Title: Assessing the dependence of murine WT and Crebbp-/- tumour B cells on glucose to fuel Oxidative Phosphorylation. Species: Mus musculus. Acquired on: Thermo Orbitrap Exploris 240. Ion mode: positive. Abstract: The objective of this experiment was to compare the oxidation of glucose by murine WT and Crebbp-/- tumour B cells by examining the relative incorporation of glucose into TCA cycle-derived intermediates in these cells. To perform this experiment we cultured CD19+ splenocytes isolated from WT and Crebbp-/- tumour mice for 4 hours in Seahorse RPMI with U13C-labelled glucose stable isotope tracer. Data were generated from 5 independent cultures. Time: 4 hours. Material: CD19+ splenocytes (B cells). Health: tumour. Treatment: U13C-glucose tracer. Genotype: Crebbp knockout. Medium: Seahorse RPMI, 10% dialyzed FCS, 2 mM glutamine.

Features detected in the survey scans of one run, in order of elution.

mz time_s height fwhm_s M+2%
239.149 492 6.8e4 6 -
331.002 492 6.2e4 14 -
383.205 492 5.7e4 6 -
492.238 492 5.4e4 26 -
213.095 493 8.7e5 33 -
76.039 493 8.4e5 7 -
170.042 493 3.5e5 8 -
109.060 493 2.3e5 7 -
280.121 493 2.1e5 15 -
530.271 493 1.8e5 7 -
168.069 493 1.8e5 19 -
317.083 493 1.7e5 9 -
339.078 493 1.6e5 8 -
317.096 493 1.4e5 6 -
362.159 493 8.2e4 10 -
366.211 493 6.8e4 23 -
181.122 493 6.6e4 17 -
290.072 493 6.6e4 13 -
304.595 493 6.5e4 10 -
332.079 493 6.4e4 9 -
401.195 493 6.2e4 7 -
386.192 493 5.5e4 6 -
131.053 494 6.5e5 10 -
213.092 494 3.1e5 39 -
149.058 494 3.0e5 8 -
544.149 494 2.0e5 9 -
216.063 494 1.7e5 6 -
502.096 494 1.0e5 8 -
290.123 494 1.0e5 33 -
238.045 494 8.5e4 4 -
238.107 494 8.4e4 8 -
277.199 494 7.7e4 5 -
193.095 494 6.9e4 20 -
483.124 494 6.8e4 6 -
85.029 494 6.4e4 7 -
243.149 494 6.4e4 44 -
148.063 495 1.1e6 6 -
148.065 495 4.5e5 9 -
422.184 495 9.6e4 10 -
148.055 496 2.0e5 10 -
375.091 496 1.2e5 6 -
249.108 496 9.3e4 6 -
309.129 496 8.1e4 6 -
306.130 496 8.0e4 6 -
252.049 496 7.7e4 11 -
353.109 496 5.0e5 6 -
516.127 496 2.1e5 4 -
227.034 496 1.7e5 15 -
325.610 496 1.1e5 4 -
128.071 496 9.5e4 25 -
425.187 496 9.2e4 12 -
118.061 497 2.5e5 6 -
369.073 497 1.5e5 4 -
397.095 497 8.1e4 19 -
258.153 497 7.7e4 27 -
104.107 497 7.6e4 14 -
232.112 497 6.6e4 9 -
417.143 498 9.6e5 15 -
491.157 498 3.6e5 13 -
513.139 498 2.6e5 7 -
470.631 498 2.2e5 4 -
207.059 498 2.1e5 14 -
461.139 498 1.5e5 5 -
98.984 498 1.3e5 5 -
439.211 498 1.0e5 16 -
405.173 498 8.6e4 12 -
226.180 498 7.5e4 7 -
184.064 499 5.4e5 10 -
222.029 499 3.7e5 14 -
377.151 499 3.5e5 12 -
359.562 499 1.0e5 9 -
136.062 499 9.8e4 11 -
130.086 499 9.1e4 7 -
475.135 499 6.2e4 4 -
397.157 500 1.0e6 12 -
606.249 500 8.0e5 9 -
125.000 500 4.6e5 10 -
184.083 500 4.5e5 11 -
184.062 500 3.8e5 11 -
600.209 500 2.4e5 6 -
494.665 500 1.9e5 5 -
323.175 500 1.8e5 14 -
379.097 500 1.2e5 6 -
184.039 501 8.0e5 5 -
386.113 501 5.5e5 5 -
86.097 501 3.3e5 6 -
491.657 501 2.4e5 7 -
378.124 501 2.2e5 5 -
449.088 501 1.9e5 6 -
549.091 501 8.6e4 9 -
368.137 502 3.7e5 7 -
638.195 502 3.4e5 5 -
91.785 502 2.7e5 7 -
477.646 502 2.3e5 5 -
98.985 502 2.3e5 8 -
480.655 502 2.0e5 5 -
281.057 502 1.7e5 6 -
203.086 502 1.6e5 12 -
531.137 502 1.5e5 17 -
270.148 502 1.3e5 16 -
370.234 502 1.1e5 15 -
536.154 502 1.0e5 7 -
120.102 502 9.5e4 10 -
438.379 502 9.4e4 7 -
98.791 502 8.8e4 12 -
171.115 502 7.2e4 11 -
161.107 503 7.9e5 30 -
297.588 503 5.1e5 9 -
294.580 503 4.9e5 8 -
572.188 503 2.7e5 5 -
400.124 503 2.4e5 8 -
226.993 503 2.2e5 12 -
463.623 503 1.9e5 6 -
592.162 503 1.9e5 5 -
413.119 503 1.3e5 7 -
628.231 503 1.3e5 11 -
487.073 503 1.3e5 13 -
531.080 503 1.1e5 10 -
400.112 503 1.0e5 13 -
339.108 504 2.3e5 8 -
136.112 504 2.2e5 167 -
390.103 504 1.4e5 7 -
361.099 504 1.4e5 5 -
505.083 504 1.0e5 7 -
184.038 505 4.1e5 11 -
403.132 505 3.2e5 10 -
311.599 505 2.7e5 10 -
425.045 505 2.3e5 14 -
307.575 505 1.7e5 8 -
455.128 505 1.4e5 5 -
184.051 505 1.3e5 11 -
366.024 505 9.2e4 17 -
473.139 506 1.1e6 14 -
212.089 506 5.8e5 14 -
263.050 506 4.1e5 16 -
355.058 506 2.2e5 13 -
308.579 506 1.3e5 11 -
587.249 506 1.2e5 34 -
212.107 506 1.2e5 9 -
418.147 506 1.1e5 4 -
162.076 506 1.0e5 31 -
245.150 506 9.3e4 5 -
414.135 506 8.3e4 7 -
212.089 507 6.4e5 4 -
137.055 507 4.9e5 7 -
308.591 507 1.8e5 14 -
74.024 507 1.5e5 8 -
280.557 507 1.2e5 6 -
664.117 507 8.7e4 13 -
612.182 507 6.2e4 80 -
88.039 507 1.0e6 8 -
116.034 507 5.3e5 6 -
339.093 507 4.5e5 9 -
284.033 507 3.9e5 9 -
361.075 507 2.6e5 11 -
113.090 507 1.6e5 76 -
383.080 507 1.5e5 14 -
162.111 507 1.0e5 102 -
101.071 507 9.3e4 7 -
322.602 507 8.7e4 10 -
137.107 507 7.5e4 6 -
477.634 507 7.0e4 6 -
520.182 507 6.3e4 13 -
119.090 507 6.2e4 33 -
305.029 508 4.1e5 8 -
438.067 508 3.0e5 6 -
488.096 508 2.8e5 9 -
345.133 508 1.4e5 6 -
212.022 508 1.2e5 9 -
438.379 508 8.6e4 20 -
428.179 508 8.5e4 6 -
102.091 508 8.4e4 6 -
146.081 508 7.4e4 8 -
551.116 508 7.2e4 9 -
479.246 508 7.2e4 7 -
206.102 508 7.0e4 95 -
336.181 508 6.9e4 14 -
158.081 508 6.4e4 50 -
340.028 509 3.7e5 11 -
394.353 509 5.9e4 22 -
472.118 509 5.8e4 6 -
579.278 509 5.6e4 15 -
212.081 509 5.4e4 6 -
510.078 509 5.4e4 6 -
516.117 510 7.6e4 10 -
198.112 510 6.7e4 43 -
394.189 510 6.2e4 7 -
178.009 511 3.9e5 13 -
313.108 511 1.0e5 15 -
327.011 511 7.8e4 7 -
307.036 511 6.5e4 8 -
132.066 511 6.3e4 34 -
236.128 511 5.4e4 33 -
541.188 511 5.3e4 6 -
559.158 512 6.5e5 10 12
358.122 512 5.1e5 7 -
336.140 512 5.1e5 8 -
245.113 512 4.8e5 9 -
637.136 512 1.7e5 10 -
353.087 512 1.6e5 17 -
569.210 512 9.8e4 9 -
547.228 512 9.6e4 6 -
90.055 512 8.2e4 50 -
541.161 512 8.1e4 13 -
213.148 512 5.8e4 123 -
374.096 512 5.3e4 7 -
564.175 513 3.0e5 8 -
213.018 513 1.5e5 15 -
456.201 513 1.5e5 10 -
212.139 513 9.2e4 7 -
110.071 513 7.2e4 39 -
156.077 514 6.9e5 18 -
147.076 514 4.4e5 4 -
316.162 514 9.7e4 19 -
389.097 514 9.7e4 12 -
235.000 514 8.3e4 16 -
281.057 514 8.3e4 18 -
254.045 514 5.8e4 14 -
187.108 515 1.3e5 51 -
106.050 515 8.8e4 17 -
216.066 515 7.3e4 37 -
332.149 515 7.1e4 42 -
642.153 515 7.0e4 8 -
427.154 515 6.2e4 18 -
807.431 515 5.9e4 6 -
211.169 515 5.8e4 146 -
165.102 515 5.6e4 61 -
330.073 516 2.9e5 25 -
866.607 516 1.0e5 8 -
367.165 516 7.8e4 10 -
370.052 516 5.8e4 9 -
227.139 516 5.4e4 47 -
416.028 516 5.3e4 17 -
147.076 517 4.2e5 24 -
251.054 517 7.4e4 32 -
331.202 517 5.8e4 35 -
165.147 517 5.6e4 66 -
866.992 518 6.1e4 7 -
134.045 519 1.1e6 8 -
235.080 519 4.5e5 32 -
889.122 519 3.9e5 13 -
461.139 519 2.2e5 21 -
397.184 519 1.5e5 15 -
228.037 519 9.5e4 13 -
252.049 519 7.4e4 18 -
511.733 520 1.3e5 12 -
92.071 520 1.1e5 40 -
328.202 520 6.7e4 34 -
262.013 520 5.3e4 14 -
185.077 521 8.9e5 10 -
205.082 521 3.9e5 8 19
889.456 521 2.9e5 14 -
656.253 521 2.6e5 17 -
666.842 521 1.8e5 12 -
123.040 521 8.0e4 28 -
421.174 521 7.1e4 32 -
226.107 521 5.6e4 40 -
250.051 522 1.1e6 33 -
406.189 522 3.2e5 16 -
489.115 522 3.0e5 9 -
888.787 522 2.9e5 14 -
890.125 522 8.3e4 11 -
182.190 522 6.9e4 42 -
494.132 522 6.2e4 9 -
667.093 523 2.1e5 11 -
339.621 523 1.3e5 16 -
162.929 523 8.2e4 21 -
667.595 523 8.0e4 12 -
512.235 523 7.3e4 12 -
582.273 523 7.2e4 28 -
560.079 523 6.2e4 9 -
616.288 523 6.0e4 24 -
335.158 523 5.9e4 20 -
161.107 524 6.0e5 14 -
231.098 524 4.4e5 9 -
198.124 524 9.2e4 40 -
298.097 524 6.8e4 18 -
667.845 524 5.8e4 12 -
139.018 524 2.3e5 33 -
610.233 524 1.8e5 12 -
403.158 524 1.2e5 15 -
502.728 524 1.2e5 15 -
96.957 524 8.9e4 24 -
442.185 524 8.5e4 11 -
347.025 524 5.6e4 7 -
236.073 525 2.7e5 30 -
291.069 525 1.9e5 25 -
431.073 525 1.9e5 8 -
128.082 525 1.5e5 40 -
193.095 525 1.0e5 21 -
330.060 525 1.0e5 10 -
896.449 525 7.9e4 7 -
275.091 525 5.9e4 17 -
615.249 525 5.8e4 10 -
97.991 526 3.7e5 33 -
290.035 526 1.6e5 24 -
325.043 526 1.3e5 10 -
600.284 526 7.7e4 23 -
315.301 526 6.7e4 42 -
685.204 526 6.1e4 64 -
445.667 526 5.4e4 13 -
255.064 527 1.1e5 8 -
405.200 528 3.8e5 28 -
301.081 528 1.9e5 8 -
250.094 528 9.1e4 15 -
238.107 528 7.8e4 31 -
183.102 528 7.3e4 149 -
866.839 528 7.1e4 8 -
191.066 529 1.1e5 8 -
320.075 529 6.4e4 7 -
621.132 529 5.5e4 8 -
261.160 529 5.5e4 46 -
608.089 530 3.4e5 8 -
631.136 530 1.2e5 8 -
241.031 530 1.2e5 13 -
618.123 530 8.1e4 7 -
184.068 530 7.2e4 13 -
151.097 530 6.9e4 131 -
630.132 530 6.2e4 8 -
252.049 530 5.4e4 13 -
614.109 531 5.1e5 8 22
636.091 531 1.8e5 8 -
641.108 531 1.5e5 8 -
630.071 531 1.0e5 8 -
276.119 531 1.0e5 8 -
866.684 531 8.6e4 4 -
635.088 531 7.8e4 8 -
128.954 531 6.8e4 21 -
256.059 531 6.5e4 20 -
243.149 531 6.1e4 91 -
657.071 531 5.4e4 8 -
212.090 532 5.2e5 21 -
619.126 532 4.1e5 8 -
382.201 532 3.0e5 40 -
212.044 532 2.9e5 7 -
613.106 532 2.3e5 8 -
636.153 532 1.1e5 8 -
625.116 532 8.1e4 8 -
652.054 532 6.3e4 9 -
194.102 532 5.4e4 30 -
353.207 533 1.2e5 400 -
261.121 533 8.5e4 24 -
611.100 533 8.5e4 11 -
486.281 534 8.7e4 31 -
159.088 534 7.5e4 7 -
241.049 535 1.6e5 7 -
212.034 535 6.5e4 24 -
639.125 536 2.8e5 9 -
661.107 536 1.0e5 7 -
507.010 536 7.8e4 7 -
288.144 536 6.1e4 32 -
106.086 536 5.7e4 94 -
477.018 536 5.4e4 7 -
450.019 537 5.7e5 7 13
455.036 537 2.7e5 7 -
212.104 537 1.5e5 7 -
472.001 537 1.4e5 7 -
644.142 537 1.4e5 7 -
406.203 537 9.5e4 26 -
506.014 537 9.0e4 8 -
527.996 537 5.6e4 6 -
212.098 538 1.1e6 5 -
238.122 538 4.2e5 12 -
235.112 538 1.3e5 9 -
465.984 538 7.0e4 7 -
234.109 539 2.3e5 9 -
432.050 539 1.9e5 7 -
98.071 539 9.2e4 21 -
194.085 540 1.1e6 8 -
450.213 540 1.1e6 12 16
447.203 540 3.9e5 12 -
357.123 540 2.5e5 16 -
185.990 540 1.9e5 6 -
449.210 540 1.9e5 11 -
591.038 540 1.2e5 7 -
241.986 540 8.9e4 8 -
146.980 540 7.4e4 70 -
780.144 540 5.8e4 4 -
161.107 540 6.6e5 183 -
569.056 540 4.5e5 11 10
574.073 540 2.5e5 11 -
375.096 540 1.9e5 11 -
732.057 540 7.6e4 7 -
391.061 540 7.2e4 8 -
511.733 540 5.9e4 6 -
219.966 540 5.4e4 6 -
710.075 541 2.5e5 8 -
327.009 541 1.9e5 11 -
715.092 541 1.3e5 8 -
364.994 541 1.2e5 7 -
516.115 541 1.0e5 9 -
445.197 541 1.0e5 6 -
342.974 541 9.5e4 7 -
468.028 541 8.6e4 7 -
262.026 541 6.2e4 8 -
622.100 541 6.1e4 5 -
164.008 542 6.5e5 13 -
220.004 542 3.5e5 9 -
262.103 542 1.6e5 9 -
851.094 542 1.4e5 7 -
